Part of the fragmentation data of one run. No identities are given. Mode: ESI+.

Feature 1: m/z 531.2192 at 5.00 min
531.220 = 999
355.188 = 221
356.187 = 128
308.163 = 53
485.221 = 53
419.135 = 49
199.020 = 45
528.299 = 43
134.027 = 40
305.285 = 38
175.079 = 33
354.906 = 33
133.078 = 32
484.240 = 32

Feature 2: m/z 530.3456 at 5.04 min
530.347 = 999
454.333 = 32
390.232 = 30
110.072 = 28
512.348 = 27
126.090 = 26
118.068 = 24
491.282 = 24
103.078 = 23
195.117 = 23
254.107 = 23
333.196 = 22
527.298 = 22
264.871 = 20

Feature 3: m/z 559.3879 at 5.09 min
171.138 = 999
541.357 = 162
172.141 = 108
559.387 = 101
89.058 = 59
542.362 = 55
133.086 = 44

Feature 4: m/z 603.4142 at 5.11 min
171.138 = 999
585.385 = 158
603.414 = 136
172.140 = 97
586.389 = 52
133.084 = 49
89.058 = 46

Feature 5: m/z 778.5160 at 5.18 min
171.137 = 999
778.519 = 641
172.141 = 124
89.059 = 119
133.085 = 92
177.109 = 40
761.476 = 38
221.138 = 36
86.119 = 33

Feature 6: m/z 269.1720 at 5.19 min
269.171 = 999
251.193 = 102
121.097 = 93
155.972 = 77
202.096 = 77
95.060 = 70
155.141 = 68
226.217 = 68
180.082 = 63
201.081 = 63
141.128 = 61
168.020 = 61
95.082 = 59
214.122 = 59

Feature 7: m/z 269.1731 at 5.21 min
269.169 = 999
141.126 = 151
229.113 = 112
95.044 = 106
87.096 = 101
87.054 = 95
227.049 = 95
246.962 = 95
251.205 = 95
251.125 = 92
95.085 = 84
242.137 = 84
248.129 = 84
154.100 = 81

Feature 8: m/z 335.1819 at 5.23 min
335.184 = 999
333.201 = 317
174.150 = 113
83.087 = 79
235.092 = 69
223.219 = 67
119.047 = 60
121.095 = 60
261.773 = 60
325.729 = 60
173.096 = 58
323.711 = 58
105.071 = 56
171.083 = 56

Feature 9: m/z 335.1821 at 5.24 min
335.182 = 999
333.203 = 381
137.050 = 68
299.200 = 65
147.122 = 63
176.141 = 63
317.224 = 60
225.108 = 53
240.989 = 53
107.082 = 50
165.094 = 48
174.075 = 46
178.021 = 46
299.143 = 46

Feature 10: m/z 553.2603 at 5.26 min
553.265 = 999
493.240 = 253
173.129 = 248
550.338 = 189
495.225 = 184
525.298 = 131
473.243 = 128
187.152 = 119
550.395 = 119
541.866 = 117
254.084 = 114
280.744 = 114
285.133 = 105
455.282 = 105

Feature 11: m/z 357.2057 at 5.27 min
357.201 = 999
107.086 = 83
226.176 = 76
146.081 = 61
118.028 = 56
172.044 = 53
231.167 = 53
137.056 = 51
178.132 = 51
201.085 = 51
141.064 = 50
203.143 = 50
115.073 = 48
123.046 = 48

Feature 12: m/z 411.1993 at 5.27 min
411.202 = 999
409.221 = 588
149.133 = 156
351.173 = 152
291.159 = 133
368.160 = 108
397.891 = 108
396.154 = 85
395.283 = 83
409.298 = 78
289.177 = 73
342.155 = 73
189.158 = 69
108.051 = 64

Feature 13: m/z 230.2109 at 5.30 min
230.212 = 999
202.216 = 441
212.198 = 153
184.205 = 32
213.201 = 30
166.123 = 28
85.103 = 27
220.873 = 24
85.084 = 24
165.163 = 22
188.093 = 22
203.196 = 22
193.174 = 21
86.055 = 20

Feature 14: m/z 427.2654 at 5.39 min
285.243 = 999
286.246 = 226
254.246 = 178
408.248 = 134
365.210 = 80
427.263 = 79
409.251 = 38

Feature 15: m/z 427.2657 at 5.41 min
285.242 = 999
408.252 = 226
286.243 = 198
254.251 = 103
365.207 = 62
427.262 = 59
287.247 = 54
211.202 = 51
425.242 = 42
241.191 = 33
309.249 = 30

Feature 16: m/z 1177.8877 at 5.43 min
357.279 = 999
785.593 = 324
358.282 = 243
786.597 = 174
375.289 = 97
787.600 = 46
359.285 = 31

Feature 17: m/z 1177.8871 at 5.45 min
357.279 = 999
785.594 = 287
358.282 = 266
786.598 = 188
375.289 = 109
787.601 = 40
339.268 = 40

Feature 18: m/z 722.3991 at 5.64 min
307.125 = 999
722.398 = 549
133.060 = 389
256.261 = 294
220.090 = 216
372.163 = 185
203.065 = 155
719.344 = 144
289.112 = 142
704.389 = 141
175.072 = 139
147.079 = 120
706.389 = 113
308.123 = 106

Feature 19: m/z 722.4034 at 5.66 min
307.125 = 999
133.059 = 746
220.092 = 497
256.264 = 445
371.160 = 274
175.068 = 258
722.396 = 233
372.172 = 228
590.339 = 212
133.086 = 201
436.317 = 187
719.337 = 185
720.341 = 185
388.283 = 171

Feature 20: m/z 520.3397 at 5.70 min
184.073 = 999
520.340 = 573
185.076 = 55
125.000 = 45

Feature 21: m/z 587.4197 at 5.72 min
199.169 = 999
569.390 = 168
587.420 = 140
200.172 = 131
570.392 = 49
89.058 = 48
133.086 = 41

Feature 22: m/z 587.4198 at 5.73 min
199.169 = 999
569.390 = 224
587.418 = 183
200.172 = 110
570.391 = 63
133.085 = 48
89.058 = 40

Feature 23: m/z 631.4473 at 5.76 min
199.169 = 999
613.415 = 173
200.171 = 165
631.446 = 124
89.058 = 60
614.419 = 55
133.086 = 47
201.177 = 31

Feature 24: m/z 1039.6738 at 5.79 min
520.339 = 999
184.075 = 618
1039.675 = 536
544.340 = 293
521.348 = 272
502.327 = 117
545.347 = 105
542.320 = 91
337.273 = 73
343.346 = 55
381.149 = 48
371.168 = 42
566.316 = 39
266.170 = 38

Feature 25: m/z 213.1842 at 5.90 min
213.185 = 999
173.151 = 493
155.145 = 150
195.117 = 128
171.003 = 103
85.099 = 98
171.119 = 84
101.064 = 57

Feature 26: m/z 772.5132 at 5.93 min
454.294 = 999
313.273 = 374
455.298 = 205
314.276 = 86
117.091 = 76
175.131 = 61
233.173 = 53
436.282 = 51
456.301 = 50

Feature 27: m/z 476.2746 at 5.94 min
476.275 = 999
433.234 = 823
339.290 = 359
434.237 = 233
313.273 = 218
195.001 = 141
415.219 = 141
416.237 = 103
89.062 = 96
133.088 = 96
458.264 = 87
353.270 = 83
221.149 = 71
149.129 = 54

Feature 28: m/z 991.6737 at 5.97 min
496.340 = 999
184.073 = 636
991.674 = 514
497.344 = 255
104.106 = 82
478.328 = 57
498.344 = 38
185.076 = 37

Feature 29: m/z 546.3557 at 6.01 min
546.356 = 999
184.073 = 721
104.107 = 206
544.338 = 122
146.982 = 77
124.999 = 72
86.095 = 51
95.083 = 31
258.117 = 26
185.078 = 23
105.110 = 22

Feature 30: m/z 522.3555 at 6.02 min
184.072 = 999
522.356 = 543
185.076 = 47
124.999 = 45

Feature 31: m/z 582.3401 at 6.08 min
582.339 = 999
172.097 = 655
154.085 = 474
313.273 = 258
341.301 = 159
190.104 = 81
112.074 = 75
155.010 = 56
177.112 = 56
155.086 = 55
173.095 = 50
534.350 = 41
565.328 = 40
314.278 = 39

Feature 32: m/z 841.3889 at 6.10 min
841.384 = 999
544.338 = 312
255.132 = 248
839.403 = 181
781.365 = 155
721.340 = 151
336.166 = 146
279.209 = 145
505.208 = 133
502.293 = 118
838.552 = 107
839.480 = 101
541.268 = 96
353.199 = 91

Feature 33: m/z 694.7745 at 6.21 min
89.058 = 999
177.113 = 866
694.773 = 851
133.084 = 761
247.206 = 389
637.321 = 389
155.098 = 385
221.138 = 362
689.105 = 349
87.042 = 325
144.077 = 297
693.120 = 250
255.210 = 248
687.783 = 242

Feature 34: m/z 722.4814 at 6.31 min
722.481 = 999
133.084 = 436
89.058 = 319
177.112 = 232
247.206 = 205
714.464 = 163
713.970 = 154
87.043 = 140
121.064 = 133
291.230 = 107
221.138 = 101
716.445 = 101
407.204 = 97
144.077 = 80

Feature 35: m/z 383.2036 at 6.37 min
383.204 = 999
381.224 = 153
327.137 = 39
321.206 = 28
281.140 = 24
267.115 = 14
123.116 = 13
179.179 = 12
261.182 = 11
305.214 = 10
322.201 = 10
362.825 = 9
381.139 = 9
121.104 = 8

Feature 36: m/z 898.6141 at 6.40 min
898.611 = 999
133.085 = 213
89.058 = 104
291.232 = 84
247.208 = 65
895.491 = 62
177.110 = 61
165.092 = 55
881.570 = 47
895.558 = 43
85.100 = 35
896.557 = 33
253.108 = 32
175.095 = 30

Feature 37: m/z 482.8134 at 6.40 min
341.307 = 999
89.058 = 899
177.112 = 590
165.091 = 573
121.066 = 449
133.083 = 416
85.103 = 379
291.232 = 372
482.816 = 355
127.148 = 332
481.256 = 282
342.310 = 261
227.196 = 238
232.129 = 215

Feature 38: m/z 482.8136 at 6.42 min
341.308 = 999
85.101 = 843
121.063 = 718
481.271 = 673
291.231 = 658
89.056 = 638
482.813 = 572
411.730 = 562
474.300 = 472
127.148 = 422
165.098 = 417
480.265 = 412
133.084 = 397
210.121 = 336

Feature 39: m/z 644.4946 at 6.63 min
644.495 = 999
627.470 = 175
89.059 = 118
133.086 = 117
628.475 = 91
177.113 = 44
169.197 = 33
221.139 = 22
629.474 = 18
257.244 = 17
301.274 = 16
459.276 = 15
303.229 = 14
641.385 = 13

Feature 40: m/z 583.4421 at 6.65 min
583.443 = 999
89.059 = 956
581.329 = 624
133.085 = 584
177.112 = 497
257.246 = 392
415.254 = 253
169.196 = 236
221.138 = 234
301.274 = 174
213.225 = 117
401.270 = 110
117.090 = 106
521.316 = 104

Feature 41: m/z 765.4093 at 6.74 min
765.403 = 999
465.236 = 437
135.117 = 310
465.307 = 281
133.087 = 265
102.066 = 242
265.168 = 207
762.484 = 178
740.463 = 168
89.056 = 165
117.088 = 162
761.430 = 162
758.838 = 158
199.118 = 155

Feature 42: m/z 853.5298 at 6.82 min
853.530 = 999
851.440 = 56
849.577 = 55
850.582 = 52
329.248 = 16
133.087 = 15
330.252 = 14
851.591 = 13
551.317 = 11
173.133 = 11
131.082 = 9
623.319 = 8
791.420 = 7
89.060 = 7

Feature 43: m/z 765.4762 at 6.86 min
765.477 = 999
761.522 = 52
762.533 = 37
330.246 = 13
763.528 = 11
329.246 = 11
89.059 = 11
744.495 = 11
463.248 = 10
745.504 = 8
177.112 = 6
133.086 = 5

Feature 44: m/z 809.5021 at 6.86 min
809.504 = 999
805.550 = 35
806.558 = 34
305.248 = 23
330.250 = 15
329.247 = 14
507.278 = 13
89.058 = 10
133.086 = 10
201.162 = 8
807.545 = 7
807.470 = 6
99.045 = 6
788.541 = 6

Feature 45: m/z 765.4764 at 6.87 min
765.477 = 999
761.524 = 24
330.255 = 23
762.526 = 21
305.248 = 13
744.493 = 13
463.257 = 12
763.525 = 11
329.247 = 7
133.086 = 7
745.509 = 6
763.457 = 6
202.164 = 6
705.379 = 5

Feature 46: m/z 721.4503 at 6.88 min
721.450 = 999
718.502 = 28
717.502 = 15
330.252 = 14
133.088 = 13
719.505 = 11
419.225 = 11
305.245 = 10
89.059 = 10
329.248 = 8
701.474 = 6

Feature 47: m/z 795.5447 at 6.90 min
795.545 = 999
791.590 = 59
792.599 = 32
133.086 = 14
177.113 = 13
89.057 = 9
774.565 = 9
793.490 = 8
793.597 = 7
134.087 = 6
188.104 = 5
792.505 = 5

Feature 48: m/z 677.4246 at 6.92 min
677.425 = 999
305.245 = 110
674.477 = 25
133.086 = 25
306.251 = 21
375.203 = 21
89.061 = 15
330.248 = 15
675.421 = 11
657.449 = 11
619.348 = 10
675.472 = 10
359.213 = 8
117.070 = 7

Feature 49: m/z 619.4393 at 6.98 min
619.439 = 999
540.006 = 394
393.971 = 162
477.987 = 161
558.016 = 154
245.937 = 139
475.994 = 130
331.953 = 126
246.920 = 111
247.932 = 110
289.942 = 98
269.936 = 95
413.976 = 93
455.987 = 91

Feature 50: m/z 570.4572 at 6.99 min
570.460 = 999
553.432 = 636
89.058 = 259
133.085 = 216
554.433 = 205
177.113 = 90
371.230 = 64
221.141 = 61
555.439 = 50
315.289 = 38
183.212 = 36
271.260 = 36
85.101 = 35
265.163 = 21

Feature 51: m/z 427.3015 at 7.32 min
427.304 = 999
166.085 = 125
120.079 = 91
167.087 = 31
425.218 = 26
150.113 = 22
299.273 = 22
408.060 = 21
333.069 = 21
369.297 = 21
308.045 = 19
425.328 = 19
282.176 = 19
416.184 = 18

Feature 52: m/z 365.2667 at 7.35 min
365.266 = 999
95.083 = 95
363.321 = 77
363.185 = 65
179.058 = 64
135.061 = 54
363.699 = 54
278.116 = 52
319.269 = 52
89.045 = 50
83.082 = 45
147.117 = 45
149.132 = 44
323.244 = 44

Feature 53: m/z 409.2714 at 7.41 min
409.271 = 999
391.341 = 269
133.085 = 104
392.344 = 74
89.061 = 55
195.117 = 51
177.115 = 37
394.400 = 24
407.277 = 24
393.353 = 23
90.062 = 20
196.127 = 18
158.990 = 17
242.260 = 17

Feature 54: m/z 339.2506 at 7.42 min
339.251 = 999
321.246 = 118
151.109 = 75
303.235 = 63
251.205 = 36
147.120 = 33
293.250 = 32
322.241 = 30
334.340 = 29
337.267 = 29
319.263 = 22
137.093 = 21
149.119 = 20
337.107 = 20

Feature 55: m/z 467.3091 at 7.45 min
467.309 = 999
89.058 = 418
177.114 = 281
133.084 = 246
465.349 = 204
210.122 = 191
155.099 = 185
465.383 = 160
464.342 = 134
204.924 = 121
155.018 = 105
144.077 = 102
435.426 = 102
124.074 = 96

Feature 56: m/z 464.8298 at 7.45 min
351.198 = 999
89.059 = 756
456.321 = 416
210.118 = 340
85.097 = 330
351.701 = 330
99.082 = 286
188.101 = 286
232.126 = 248
133.084 = 221
249.201 = 216
462.149 = 194
219.107 = 189
285.164 = 189

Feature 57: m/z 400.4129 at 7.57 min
400.413 = 999
382.409 = 271
398.289 = 178
283.264 = 175
352.393 = 145
113.093 = 126
253.181 = 120
83.087 = 87
146.026 = 87
243.119 = 87
365.391 = 87
294.315 = 78
338.373 = 74
241.142 = 71

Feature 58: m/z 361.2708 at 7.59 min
361.272 = 999
359.236 = 250
253.191 = 36
137.123 = 32
172.121 = 28
161.128 = 26
222.156 = 25
322.189 = 21

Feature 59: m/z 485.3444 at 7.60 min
485.344 = 999
483.443 = 43
483.303 = 39
315.197 = 31
469.836 = 26
483.803 = 25
150.137 = 23
183.999 = 23
214.218 = 23
466.374 = 23
113.128 = 22
363.278 = 22
313.848 = 20
264.265 = 19

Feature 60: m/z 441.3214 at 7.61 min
441.318 = 999
424.411 = 145
407.400 = 54
439.410 = 40
406.401 = 34
425.408 = 29
137.129 = 29
221.140 = 29
162.902 = 27
114.908 = 24
182.067 = 24
296.267 = 24
383.317 = 24
175.136 = 23

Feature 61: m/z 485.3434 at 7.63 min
485.343 = 999
188.109 = 121
203.128 = 94
151.119 = 87
121.027 = 82
152.153 = 75
343.216 = 75
115.079 = 72
466.331 = 72
81.052 = 70
140.114 = 70
253.146 = 70
262.053 = 70
315.205 = 68

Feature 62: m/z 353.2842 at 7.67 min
331.302 = 999
313.290 = 542
351.260 = 449
75.025 = 380
285.025 = 356
332.309 = 349
351.238 = 318
95.014 = 294
137.139 = 294
337.195 = 271
346.147 = 263
293.193 = 248
143.087 = 240
85.100 = 225

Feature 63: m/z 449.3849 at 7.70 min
239.149 = 999
449.385 = 935
89.057 = 654
133.081 = 507
98.984 = 263
177.114 = 238
183.169 = 238
85.104 = 168
151.098 = 147
83.082 = 144
127.146 = 134
378.931 = 125
447.435 = 113
195.125 = 110

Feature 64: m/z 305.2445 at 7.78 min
305.245 = 999
200.771 = 30
241.198 = 25
259.260 = 25
123.096 = 23
171.141 = 20
143.068 = 19
260.760 = 19
244.171 = 17
271.086 = 16
220.086 = 14
284.108 = 14

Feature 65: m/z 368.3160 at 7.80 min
368.317 = 999
140.071 = 330
128.070 = 206
352.405 = 135
355.067 = 129
349.251 = 71
136.121 = 69
350.281 = 69
350.324 = 69
338.384 = 64
348.266 = 64
341.117 = 60
199.122 = 58
320.271 = 56

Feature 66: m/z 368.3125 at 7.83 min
368.315 = 999
96.046 = 172
240.264 = 153
352.391 = 119
353.394 = 100
176.081 = 97
140.073 = 92
128.052 = 86
285.010 = 86
111.043 = 83
145.124 = 83
128.004 = 80
252.985 = 75
85.099 = 69

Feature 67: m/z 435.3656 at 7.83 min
98.983 = 999
116.995 = 98
391.368 = 49
87.043 = 48
141.122 = 40
83.083 = 37
233.193 = 37
312.118 = 37
383.267 = 37
118.083 = 36
321.335 = 36
118.988 = 35
267.168 = 35
141.037 = 32

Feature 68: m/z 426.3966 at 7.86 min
264.269 = 999
408.381 = 563
265.264 = 181
184.130 = 112
390.374 = 89
424.342 = 78
282.269 = 70
390.472 = 61
410.382 = 59
228.044 = 53
424.417 = 51
117.089 = 49
355.177 = 48
258.084 = 46

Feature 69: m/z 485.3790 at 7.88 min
485.385 = 999
89.058 = 79
99.118 = 76
128.950 = 71
133.088 = 69
137.134 = 69
185.190 = 69
300.284 = 69
482.443 = 69
112.120 = 63
281.170 = 63
288.083 = 63
373.359 = 63
474.689 = 63

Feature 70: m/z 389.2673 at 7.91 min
389.268 = 999
387.213 = 88
284.083 = 72
309.053 = 62
368.385 = 60
203.019 = 48
309.118 = 48
387.274 = 48
95.089 = 46
341.204 = 46
369.381 = 46
240.237 = 42
251.080 = 42
236.113 = 41

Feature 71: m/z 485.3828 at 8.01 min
485.379 = 999
135.115 = 148
282.278 = 122
321.349 = 100
117.093 = 97
125.133 = 94
219.210 = 94
142.116 = 80
450.452 = 80
482.240 = 77
468.463 = 74
145.105 = 68
479.198 = 65
483.329 = 65

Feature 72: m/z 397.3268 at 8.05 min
397.330 = 999
382.403 = 141
380.441 = 90
129.098 = 83
255.261 = 78
81.066 = 73
377.279 = 68
79.052 = 58
256.111 = 55
338.251 = 50
352.378 = 50
395.377 = 50
163.076 = 48
140.072 = 45

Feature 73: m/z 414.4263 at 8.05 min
414.429 = 999
396.414 = 318
394.405 = 263
397.423 = 151
191.106 = 75
366.412 = 68
120.087 = 64
372.320 = 61
116.926 = 59
231.183 = 59
352.393 = 57
412.409 = 53
371.222 = 50
147.079 = 48

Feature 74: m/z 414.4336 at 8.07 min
414.429 = 999
396.423 = 488
394.416 = 197
397.424 = 156
366.410 = 98
120.091 = 95
97.100 = 84
85.064 = 72
311.317 = 65
122.105 = 60
109.103 = 56
283.161 = 56
305.236 = 56
233.225 = 53

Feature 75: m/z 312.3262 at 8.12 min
312.328 = 999
310.316 = 133
296.252 = 52
295.822 = 45
213.088 = 35
296.871 = 32
255.137 = 22
173.085 = 21

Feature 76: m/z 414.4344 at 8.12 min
414.431 = 999
396.416 = 549
366.408 = 154
412.413 = 133
394.400 = 130
395.400 = 125
397.422 = 125
251.187 = 104
139.148 = 101
379.402 = 96
313.302 = 88
76.039 = 83
168.992 = 81
352.401 = 81

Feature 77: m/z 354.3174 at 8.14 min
331.304 = 999
354.318 = 452
332.304 = 378
349.314 = 186
103.074 = 161
313.297 = 128
76.024 = 126
75.023 = 122
314.297 = 122
352.330 = 114
99.062 = 111
95.015 = 103
117.071 = 99
131.091 = 91

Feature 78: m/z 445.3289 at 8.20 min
301.213 = 999
445.326 = 180
429.092 = 131
443.331 = 120
359.027 = 93
425.420 = 74
443.297 = 59
167.103 = 57
418.109 = 57
341.025 = 54
183.071 = 53
302.209 = 53
323.081 = 51
147.084 = 49

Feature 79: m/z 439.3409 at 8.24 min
439.338 = 999
437.241 = 137
98.982 = 109
437.187 = 59
436.465 = 48
437.342 = 40
139.109 = 36
365.826 = 36
121.063 = 35
436.350 = 34
437.434 = 34
420.404 = 33
184.205 = 32
87.047 = 25

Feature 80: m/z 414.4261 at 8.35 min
414.431 = 999
396.420 = 424
397.424 = 217
366.415 = 130
394.402 = 79
257.197 = 70
119.092 = 65
171.136 = 51
412.381 = 51
378.411 = 49
373.315 = 46
229.197 = 42
200.065 = 39
203.085 = 39

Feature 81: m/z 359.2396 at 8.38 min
359.240 = 999
357.266 = 107
314.345 = 69
218.208 = 58
124.997 = 47
340.341 = 45
267.269 = 42
330.174 = 38
318.083 = 36
149.134 = 33

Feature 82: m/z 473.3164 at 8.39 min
361.194 = 999
473.321 = 999
417.257 = 736
305.131 = 567
249.066 = 476
362.190 = 281
471.341 = 247
452.449 = 215
98.984 = 139
453.458 = 94
95.082 = 88
173.036 = 84
417.024 = 82
250.069 = 74

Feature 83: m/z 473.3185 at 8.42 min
361.192 = 999
473.320 = 635
305.130 = 438
417.258 = 317
249.068 = 292
362.194 = 176
98.983 = 101
306.132 = 97
471.339 = 88
418.251 = 61
452.441 = 57
250.069 = 56
307.134 = 48
435.439 = 44

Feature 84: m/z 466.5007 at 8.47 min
466.496 = 999
98.981 = 226
236.881 = 90
347.216 = 87
434.449 = 87
284.813 = 78
242.248 = 75
298.070 = 72
308.244 = 67
228.264 = 64
199.155 = 55
449.255 = 55
452.436 = 52
324.267 = 49

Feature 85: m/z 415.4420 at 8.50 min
396.417 = 999
415.436 = 476
109.103 = 184
366.410 = 133
95.086 = 130
413.269 = 93
147.051 = 91
413.294 = 91
325.219 = 83
137.130 = 81
397.446 = 81
397.420 = 79
378.409 = 66
399.303 = 61

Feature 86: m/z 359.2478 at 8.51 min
119.084 = 999
299.235 = 946
357.315 = 762
123.116 = 736
341.249 = 657
155.070 = 605
237.214 = 526
357.274 = 447
128.100 = 421

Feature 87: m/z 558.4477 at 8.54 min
558.442 = 999
86.058 = 222
124.090 = 194
556.428 = 156
277.235 = 152
514.125 = 132
555.428 = 132
91.052 = 128
99.082 = 113
189.123 = 113
239.995 = 113
273.262 = 113
87.046 = 109
90.062 = 109

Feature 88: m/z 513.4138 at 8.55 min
513.412 = 999
117.087 = 71
115.072 = 66
175.130 = 64
511.371 = 62
510.382 = 56
137.095 = 29
284.176 = 29
511.449 = 29
177.108 = 27
81.032 = 26
139.035 = 24
213.916 = 24
372.240 = 24

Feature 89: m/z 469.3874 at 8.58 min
469.385 = 999
466.500 = 742
467.499 = 559
452.442 = 182
116.069 = 66
214.213 = 59
467.257 = 56
453.448 = 53
242.248 = 50
270.279 = 45
293.292 = 42
414.754 = 37
422.441 = 37
303.342 = 36

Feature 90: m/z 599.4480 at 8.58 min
599.450 = 999
309.276 = 181
145.103 = 151
117.092 = 111
272.196 = 108
203.130 = 105
157.122 = 103
99.115 = 95
142.091 = 78
124.087 = 76
243.173 = 76
247.166 = 76
277.222 = 76
204.127 = 73

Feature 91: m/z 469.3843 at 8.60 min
466.500 = 999
469.387 = 762
467.506 = 647
452.451 = 344
434.430 = 129
242.252 = 71
278.289 = 62
404.431 = 51
453.452 = 45
149.972 = 43
467.365 = 42
81.070 = 39
95.095 = 39
176.058 = 35

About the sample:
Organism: Homo sapiens
MS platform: maXis
Preparation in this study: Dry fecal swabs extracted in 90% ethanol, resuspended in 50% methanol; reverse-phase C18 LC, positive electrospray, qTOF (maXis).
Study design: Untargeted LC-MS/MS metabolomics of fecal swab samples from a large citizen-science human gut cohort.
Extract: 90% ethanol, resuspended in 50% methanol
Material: feces
Clinical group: unhealthy (not otherwise specified)
Title: AmericanGut3K dataset
Tags: Fecal
